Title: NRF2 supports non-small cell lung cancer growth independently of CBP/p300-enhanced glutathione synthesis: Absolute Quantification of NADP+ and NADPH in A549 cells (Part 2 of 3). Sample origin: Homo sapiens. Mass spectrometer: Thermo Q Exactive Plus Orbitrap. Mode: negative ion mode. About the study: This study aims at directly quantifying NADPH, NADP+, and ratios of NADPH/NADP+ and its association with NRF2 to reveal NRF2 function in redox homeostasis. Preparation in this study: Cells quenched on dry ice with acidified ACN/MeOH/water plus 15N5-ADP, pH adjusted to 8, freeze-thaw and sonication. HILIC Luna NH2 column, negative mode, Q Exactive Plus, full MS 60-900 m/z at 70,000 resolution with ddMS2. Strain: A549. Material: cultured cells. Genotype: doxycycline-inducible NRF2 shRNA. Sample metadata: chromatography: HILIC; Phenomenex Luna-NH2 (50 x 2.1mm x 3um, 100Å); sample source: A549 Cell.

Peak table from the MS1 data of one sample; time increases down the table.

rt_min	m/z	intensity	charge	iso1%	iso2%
0.42	554.962	1.4e5	-	-	-
0.42	226.025	1.3e5	-	-	-
0.42	200.129	1.1e5	-	-	-
0.42	445.200	7.3e5	1	26	-
0.42	241.057	6.7e5	-	-	-
0.42	125.097	6.3e5	-	-	-
0.42	241.039	3.4e5	-	-	-
0.42	320.997	1.8e5	-	-	-
0.42	221.155	1.7e5	-	-	-
0.42	545.382	1.7e5	-	-	-
0.42	235.121	1.6e5	-	-	-
0.42	644.962	1.5e5	-	-	-
0.42	766.539	9.7e4	-	-	-
0.43	285.101	1.5e6	-	-	-
0.43	512.227	1.5e6	1	26	-
0.43	407.281	1.3e6	1	19	-
0.43	485.313	1.2e6	1	25	-
0.43	419.281	1.1e6	1	18	-
0.43	449.292	1.1e6	1	24	-
0.43	448.997	1.0e6	1	14	-
0.43	523.328	1.0e6	1	25	-
0.43	193.054	9.8e5	-	-	-
0.43	366.994	9.1e5	-	-	-
0.43	527.324	8.5e5	-	-	-
0.43	559.397	7.6e5	1	29	-
0.43	468.287	7.3e5	1	27	-
0.43	539.323	6.9e5	1	34	-
0.43	467.302	6.7e5	-	-	-
0.43	257.151	6.7e5	-	-	-
0.43	568.977	6.4e5	-	-	-
0.43	494.302	6.0e5	-	-	-
0.43	525.344	5.8e5	-	-	-
0.43	537.344	5.7e5	1	39	-
0.43	176.043	5.3e5	-	-	-
0.43	435.276	5.2e5	-	-	-
0.43	509.313	5.1e5	-	-	-
0.43	461.292	4.9e5	-	-	-
0.43	553.339	4.7e5	-	-	-
0.43	283.029	4.6e5	-	-	-
0.43	513.308	4.5e5	-	-	-
0.43	61.228	4.2e5	-	-	-
0.43	390.255	4.1e5	-	-	-
0.43	257.070	4.0e5	-	-	-
0.43	554.371	3.7e5	-	-	-
0.43	525.308	3.6e5	-	-	-
0.43	613.004	3.6e5	-	-	-
0.43	483.298	3.5e5	-	-	-
0.43	485.396	3.5e5	-	-	-
0.43	230.140	3.5e5	-	-	-
0.43	454.271	3.3e5	-	-	-
0.43	491.302	3.2e5	-	-	-
0.43	119.017	3.0e5	-	-	-
0.43	364.239	3.0e5	-	-	-
0.43	551.324	2.9e5	-	-	-
0.43	174.060	2.8e5	-	-	-
0.43	170.119	2.8e5	-	-	-
0.43	211.064	2.7e5	-	-	-
0.43	463.308	2.7e5	-	-	-
0.43	477.287	2.6e5	-	-	-
0.43	447.035	2.6e5	-	-	-
0.43	475.307	2.5e5	-	-	-
0.43	581.369	2.4e5	-	-	-
0.43	447.276	2.4e5	-	-	-
0.43	479.302	2.3e5	-	-	-
0.43	453.287	2.2e5	-	-	-
0.43	567.354	2.1e5	-	-	-
0.43	585.008	2.1e5	-	-	-
0.43	389.266	2.0e5	-	-	-
0.43	510.297	1.9e5	-	-	-
0.43	406.249	1.9e5	-	-	-
0.43	555.352	1.8e5	-	-	-
0.43	636.965	1.8e5	-	-	-
0.43	480.287	1.8e5	-	-	-
0.43	478.292	1.8e5	-	-	-
0.43	481.318	1.7e5	-	-	-
0.43	726.966	1.7e5	-	-	-
0.43	567.319	1.6e5	-	-	-
0.43	539.360	1.6e5	-	-	-
0.43	566.371	1.5e5	-	-	-
0.43	669.481	1.4e5	-	-	-
0.43	718.967	1.4e5	-	-	-
0.43	500.280	1.3e5	-	-	-
0.43	141.048	1.2e5	-	-	-
0.43	276.992	1.5e6	1	9	-
0.43	433.297	1.0e6	1	22	-
0.43	531.000	7.5e5	-	-	-
0.43	732.984	7.1e5	1	16	-
0.43	814.987	3.3e5	-	-	-
0.43	541.339	3.3e5	-	-	-
0.43	571.986	2.9e5	-	-	-
0.43	572.249	2.6e5	-	-	-
0.43	365.223	2.4e5	-	-	-
0.43	635.359	2.3e5	-	-	-
0.43	665.971	2.0e5	-	-	-
0.43	425.291	1.9e5	-	-	-
0.43	599.382	1.9e5	-	-	-
0.43	376.239	1.6e5	-	-	-
0.43	534.495	1.6e5	-	-	-
0.43	431.281	1.5e5	-	-	-
0.43	207.046	1.5e5	-	-	-
